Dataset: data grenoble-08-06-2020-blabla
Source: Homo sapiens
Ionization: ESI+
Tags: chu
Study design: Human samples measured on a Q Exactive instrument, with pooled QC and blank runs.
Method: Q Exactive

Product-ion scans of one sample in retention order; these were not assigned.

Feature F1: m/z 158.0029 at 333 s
mz,int
78.9976,0.11
97.0080,0.41
106.9922,0.25
120.0236,0.03
125.0026,1.00
130.0077,0.04
148.0183,0.09

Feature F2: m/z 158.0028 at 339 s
mz,int
78.9976,0.11
97.0080,0.40
106.9922,0.23
120.0237,0.03
125.0026,1.00
130.0078,0.04
148.0183,0.11

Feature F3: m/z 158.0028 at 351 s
mz,int
78.9976,0.10
97.0080,0.41
106.9922,0.26
112.1122,0.03
120.0236,0.03
125.0026,1.00
130.0079,0.03
148.0183,0.11

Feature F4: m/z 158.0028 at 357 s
mz,int
78.9976,0.11
97.0080,0.42
106.9922,0.25
120.0237,0.03
125.0026,1.00
130.0080,0.04
148.0182,0.11

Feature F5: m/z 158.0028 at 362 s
mz,int
78.9976,0.11
97.0080,0.43
106.9922,0.24
120.0236,0.04
125.0025,1.00
130.0079,0.04
148.0183,0.11

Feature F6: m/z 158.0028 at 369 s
mz,int
78.9976,0.11
97.0080,0.43
106.9922,0.24
112.1123,0.03
120.0235,0.04
125.0026,1.00
130.0079,0.04
148.0184,0.11

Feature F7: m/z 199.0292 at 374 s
mz,int
55.9351,0.04
74.0971,0.20
78.9976,0.07
97.0080,0.24
100.0760,0.04
106.9922,0.39
125.0026,1.00
128.9507,0.05
130.0081,0.05
146.9610,0.05
148.0184,0.09
158.0027,0.42
176.0133,0.38

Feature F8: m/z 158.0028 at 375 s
mz,int
78.9976,0.11
97.0080,0.44
106.9922,0.25
120.0237,0.04
125.0026,1.00
130.0079,0.04
148.0183,0.12

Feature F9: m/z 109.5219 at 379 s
mz,int
67.0549,0.03
77.9993,0.08
86.0071,0.06
87.0046,1.00
96.0098,0.16

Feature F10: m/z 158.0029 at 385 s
mz,int
78.9976,0.12
97.0080,0.44
106.9922,0.26
120.0238,0.05
125.0026,1.00
130.0080,0.04
148.0184,0.13

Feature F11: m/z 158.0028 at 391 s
mz,int
78.9976,0.11
97.0080,0.43
106.9922,0.24
120.0236,0.04
125.0026,1.00
130.0080,0.04
148.0183,0.13

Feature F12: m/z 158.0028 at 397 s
mz,int
78.9976,0.11
97.0080,0.43
106.9922,0.24
120.0236,0.04
125.0026,1.00
130.0078,0.05
148.0183,0.13

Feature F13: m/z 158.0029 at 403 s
mz,int
78.9975,0.10
97.0080,0.40
106.9922,0.24
112.1123,0.03
120.0237,0.05
125.0026,1.00
130.0080,0.04
148.0184,0.13

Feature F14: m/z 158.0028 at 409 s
mz,int
78.9976,0.11
97.0080,0.42
106.9922,0.24
120.0238,0.04
125.0026,1.00
130.0080,0.04
148.0182,0.13

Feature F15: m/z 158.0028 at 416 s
mz,int
78.9975,0.12
97.0079,0.42
106.9922,0.23
112.0758,0.04
112.1124,0.04
120.0236,0.04
125.0025,1.00
130.0080,0.05
148.0182,0.15

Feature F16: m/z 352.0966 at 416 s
mz,int
137.0959,0.10
163.0749,0.03
199.0902,0.05
225.0698,0.28
243.0805,0.29
267.0797,0.06
269.0594,1.00
285.0906,0.12
287.0699,0.52
311.0697,0.39
329.0804,0.80
352.0966,0.15

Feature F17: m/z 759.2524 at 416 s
mz,int
56.9655,0.07
60.0815,0.08
71.0736,0.04
86.0969,0.38
98.9845,0.03
124.9999,0.24
184.0732,1.00
185.0765,0.04
253.0742,0.17
271.0849,0.15
519.1528,0.20
759.2581,0.04

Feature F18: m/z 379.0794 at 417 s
mz,int
53.9395,0.06
57.0264,0.05
96.9526,0.11
140.9843,0.33
140.9936,0.05
153.9922,0.10
155.0004,0.12
164.0002,0.05
170.9957,0.08
177.0911,0.09
182.9949,0.35
201.0053,0.57
211.0005,0.19
220.0380,0.12
224.0215,0.15
225.0411,0.08
253.0363,1.00
271.0470,0.93
294.0630,0.98
335.0885,0.06
338.0565,0.26
361.0523,0.11

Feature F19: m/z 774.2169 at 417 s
mz,int
55.9352,0.14
60.0815,0.04
70.0659,0.04
71.9298,0.04
72.9378,0.04
86.0969,0.16
124.9997,0.06
177.0922,0.04
178.0997,0.05
181.0863,0.03
184.0731,0.23
222.0333,0.12
238.0296,0.05
240.0435,0.05
250.0288,0.04
268.0397,0.07
398.1196,0.04
400.1275,0.04
426.1118,0.05
516.1068,0.15
534.1177,1.00
771.2944,0.03

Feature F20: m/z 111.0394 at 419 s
mz,int
68.0501,0.05
78.9994,0.05
83.0607,0.06
87.0045,0.31
88.0047,1.00
96.0096,0.05
97.0099,0.89
99.0141,0.09
100.0113,0.06
106.0151,0.06

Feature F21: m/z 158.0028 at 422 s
mz,int
78.9976,0.10
97.0080,0.42
106.9923,0.23
112.1123,0.03
120.0237,0.05
125.0026,1.00
130.0080,0.04
148.0183,0.14

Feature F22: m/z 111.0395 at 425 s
mz,int
68.0502,0.06
78.9992,0.06
83.0608,0.06
87.0046,0.42
88.0047,1.00
96.0099,0.07
97.0099,0.83
99.0137,0.11
100.0117,0.05
106.0152,0.05

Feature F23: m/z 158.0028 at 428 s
mz,int
78.9976,0.11
97.0080,0.43
106.9922,0.24
120.0238,0.05
125.0026,1.00
130.0078,0.05
148.0184,0.13

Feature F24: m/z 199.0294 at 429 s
mz,int
55.9352,0.04
74.0971,0.19
78.9976,0.08
97.0080,0.22
100.0760,0.05
106.9922,0.36
125.0026,1.00
128.9508,0.08
130.0079,0.05
146.9612,0.08
148.0184,0.10
158.0027,0.41
158.9611,0.05
176.0133,0.39
176.9718,0.03

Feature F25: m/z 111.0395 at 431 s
mz,int
68.0503,0.07
77.9993,0.03
78.9995,0.04
82.0531,0.03
83.0609,0.06
87.0046,0.40
88.0047,1.00
96.0098,0.07
97.0099,0.83
99.0140,0.11
100.0112,0.06
106.0150,0.05

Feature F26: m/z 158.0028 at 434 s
mz,int
78.9976,0.10
97.0080,0.42
106.9922,0.25
120.0238,0.04
125.0026,1.00
130.0079,0.05
148.0183,0.12

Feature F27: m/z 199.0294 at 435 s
mz,int
55.9351,0.04
74.0971,0.19
78.9976,0.08
97.0080,0.22
100.0761,0.05
106.9922,0.39
125.0026,1.00
128.9508,0.08
130.0078,0.05
146.9611,0.07
148.0184,0.10
153.9559,0.03
158.0027,0.43
158.9611,0.04
176.0132,0.37

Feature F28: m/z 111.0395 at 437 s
mz,int
68.0500,0.04
78.9996,0.05
83.0607,0.06
87.0046,0.40
88.0047,1.00
96.0095,0.07
97.0100,0.82
99.0137,0.12
106.0148,0.05

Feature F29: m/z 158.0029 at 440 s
mz,int
78.9976,0.12
97.0080,0.43
106.9922,0.25
112.1123,0.04
120.0236,0.05
125.0026,1.00
130.0078,0.05
148.0183,0.14

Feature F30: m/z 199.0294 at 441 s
mz,int
55.9352,0.04
74.0971,0.18
78.9976,0.09
97.0080,0.24
100.0761,0.05
106.9922,0.40
125.0026,1.00
128.9509,0.08
130.0081,0.05
146.9612,0.07
148.0183,0.11
158.0027,0.45
158.9609,0.04
176.0133,0.39

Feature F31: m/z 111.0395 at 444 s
mz,int
56.9654,0.04
68.0501,0.05
77.9991,0.04
78.9993,0.04
83.0608,0.06
87.0046,0.58
88.0047,1.00
96.0099,0.08
97.0099,0.93
99.0136,0.13
100.0113,0.08
106.0153,0.09

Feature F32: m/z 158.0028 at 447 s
mz,int
78.9976,0.11
97.0080,0.41
106.9922,0.25
112.1121,0.03
120.0236,0.05
125.0026,1.00
130.0079,0.06
148.0183,0.14

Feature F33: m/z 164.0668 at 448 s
mz,int
82.0144,0.11
100.0247,1.00
113.9640,0.05
118.0350,0.66
118.0654,0.05
123.0404,0.19
131.9747,0.05
136.0755,0.09
140.9721,0.13
141.0511,0.07
146.0806,0.07
164.0703,0.11

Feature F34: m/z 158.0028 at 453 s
mz,int
55.9352,0.03
78.9976,0.11
97.0080,0.42
106.9922,0.24
120.0238,0.05
125.0026,1.00
130.0080,0.05
148.0183,0.14

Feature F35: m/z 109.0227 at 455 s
mz,int
67.0549,0.06
74.9982,0.05
77.0018,0.07
81.0704,0.03
86.0069,1.00
87.0045,0.31
95.0121,0.15
96.0097,0.05
98.0136,0.09
109.0225,0.05

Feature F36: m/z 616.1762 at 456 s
mz,int
483.1265,0.05
497.1414,0.12
498.1494,0.38
557.1627,0.46
616.1754,1.00

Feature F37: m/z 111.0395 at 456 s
mz,int
55.0548,0.03
77.9994,0.05
78.9995,0.04
83.0609,0.05
87.0046,0.54
88.0047,1.00
89.0024,0.04
96.0098,0.06
97.0099,0.85
99.0140,0.15
106.0151,0.05

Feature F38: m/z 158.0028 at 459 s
mz,int
55.9352,0.03
78.9976,0.12
97.0080,0.45
106.9922,0.26
112.1122,0.03
120.0237,0.04
125.0026,1.00
130.0080,0.05
148.0183,0.14

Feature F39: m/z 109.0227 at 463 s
mz,int
67.0550,0.06
74.9983,0.05
77.0016,0.11
77.9993,0.05
86.0069,1.00
87.0046,0.45
95.0121,0.16
96.0096,0.04
98.0139,0.12
109.0227,0.05

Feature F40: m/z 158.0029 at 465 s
mz,int
55.9352,0.04
78.9976,0.12
97.0080,0.41
102.0917,0.06
106.9922,0.25
112.1122,0.03
120.0237,0.04
125.0026,1.00
130.0078,0.05
148.0184,0.14

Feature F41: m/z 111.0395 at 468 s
mz,int
68.0501,0.05
77.9994,0.04
78.9993,0.04
83.0611,0.04
87.0045,0.56
88.0047,1.00
96.0096,0.07
97.0099,0.88
99.0136,0.18
100.0117,0.08
106.0151,0.04

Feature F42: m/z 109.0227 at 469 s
mz,int
67.0550,0.07
74.9983,0.05
77.0016,0.08
77.9994,0.04
81.0702,0.04
86.0069,1.00
87.0045,0.32
95.0121,0.15
96.0096,0.05
98.0138,0.13
109.0225,0.05

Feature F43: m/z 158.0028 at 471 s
mz,int
55.9352,0.04
78.9976,0.12
97.0080,0.42
106.9922,0.26
120.0236,0.05
125.0026,1.00
130.0079,0.05
148.0183,0.16

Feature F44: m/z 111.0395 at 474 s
mz,int
77.9995,0.06
78.9994,0.04
83.0610,0.04
87.0046,0.57
88.0047,1.00
96.0097,0.08
97.0100,0.80
99.0138,0.13
100.0114,0.03
106.0150,0.08

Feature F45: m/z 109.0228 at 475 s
mz,int
67.0551,0.05
74.9982,0.06
77.0017,0.09
86.0069,1.00
87.0046,0.30
95.0121,0.13
96.0098,0.05
98.0137,0.11
109.0228,0.05

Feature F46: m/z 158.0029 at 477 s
mz,int
55.9352,0.03
78.9976,0.11
97.0080,0.45
106.9922,0.25
112.1125,0.04
120.0237,0.04
125.0026,1.00
130.0079,0.04
148.0183,0.15

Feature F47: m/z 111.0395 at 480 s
mz,int
68.0500,0.04
77.9991,0.03
78.9992,0.04
83.0609,0.04
87.0045,0.74
88.0047,1.00
89.0024,0.05
96.0097,0.13
97.0099,0.82
99.0136,0.16
100.0116,0.03
106.0150,0.08

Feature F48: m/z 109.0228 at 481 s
mz,int
67.0548,0.03
74.9982,0.04
77.0015,0.06
86.0069,1.00
87.0046,0.27
95.0121,0.13
96.0097,0.03
98.0139,0.11
109.0227,0.04

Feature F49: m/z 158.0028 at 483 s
mz,int
55.9352,0.04
78.9976,0.11
97.0080,0.42
106.9922,0.23
112.1124,0.04
120.0236,0.04
125.0026,1.00
130.0079,0.05
148.0183,0.15

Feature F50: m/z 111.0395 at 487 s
mz,int
68.0502,0.04
77.9993,0.07
78.9995,0.05
87.0045,0.68
88.0047,1.00
96.0098,0.10
97.0099,0.77
98.0075,0.04
99.0139,0.15
106.0152,0.07

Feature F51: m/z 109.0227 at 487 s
mz,int
67.0550,0.04
74.9982,0.05
77.0016,0.08
86.0069,1.00
87.0045,0.36
95.0121,0.13
96.0096,0.04
98.0138,0.14
109.0226,0.05

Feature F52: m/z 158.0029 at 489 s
mz,int
55.9352,0.04
78.9976,0.13
97.0080,0.41
106.9922,0.25
112.1124,0.03
120.0237,0.04
125.0026,1.00
130.0079,0.04
148.0183,0.15

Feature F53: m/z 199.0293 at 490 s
mz,int
55.9351,0.06
74.0970,0.17
78.9976,0.09
97.0080,0.23
100.0760,0.05
106.9922,0.40
125.0026,1.00
128.9508,0.10
130.0079,0.06
135.9454,0.04
146.9610,0.07
148.0182,0.11
153.9559,0.04
158.0027,0.45
158.9612,0.04
176.0132,0.40
176.9718,0.03

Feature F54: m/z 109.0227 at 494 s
mz,int
67.0549,0.03
74.9981,0.05
77.0016,0.09
77.9994,0.03
86.0069,1.00
87.0045,0.38
95.0120,0.14
96.0095,0.05
98.0137,0.13
109.0225,0.06

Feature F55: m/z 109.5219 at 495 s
mz,int
77.9992,0.08
86.0068,0.06
87.0045,1.00
96.0097,0.18

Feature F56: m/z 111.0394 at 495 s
mz,int
77.9993,0.04
78.9994,0.04
87.0045,0.58
88.0047,1.00
96.0098,0.10
97.0099,0.80
99.0138,0.19
106.0152,0.08

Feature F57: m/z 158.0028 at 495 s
mz,int
55.9351,0.03
78.9975,0.11
97.0080,0.40
106.9922,0.24
112.1122,0.04
120.0238,0.05
125.0026,1.00
130.0077,0.05
148.0182,0.15

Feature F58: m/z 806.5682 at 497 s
mz,int
60.0815,0.09
71.0736,0.04
86.0969,0.42
124.9999,0.24
184.0731,1.00
806.5666,0.67

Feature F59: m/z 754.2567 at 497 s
mz,int
86.0969,0.05
125.0061,0.06
184.0733,0.05
211.0862,0.09
212.1295,0.03
225.1020,0.05
227.1176,0.08
239.1175,0.05
257.1283,0.03
271.1075,0.05
271.1433,0.12
283.1072,0.04
284.1154,0.04
286.1304,0.24
299.1385,1.00
329.0949,0.09
450.1142,0.09
468.1248,0.05
584.2617,0.60
736.2449,0.33
754.2548,0.18

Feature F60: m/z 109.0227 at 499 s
mz,int
74.9982,0.05
77.0016,0.09
86.0069,1.00
87.0045,0.31
95.0120,0.16
96.0098,0.04
98.0138,0.11
109.0225,0.05

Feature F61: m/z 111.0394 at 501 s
mz,int
77.9994,0.07
78.9996,0.04
87.0045,0.63
88.0046,1.00
89.0026,0.03
96.0097,0.14
97.0099,0.84
99.0135,0.16
100.0114,0.05
106.0150,0.11

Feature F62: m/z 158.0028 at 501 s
mz,int
55.9352,0.04
78.9976,0.11
97.0080,0.40
106.9922,0.24
112.1122,0.03
120.0236,0.05
125.0026,1.00
130.0078,0.05
148.0183,0.14

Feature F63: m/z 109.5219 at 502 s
mz,int
77.9993,0.09
86.0069,0.05
87.0045,1.00
96.0097,0.15
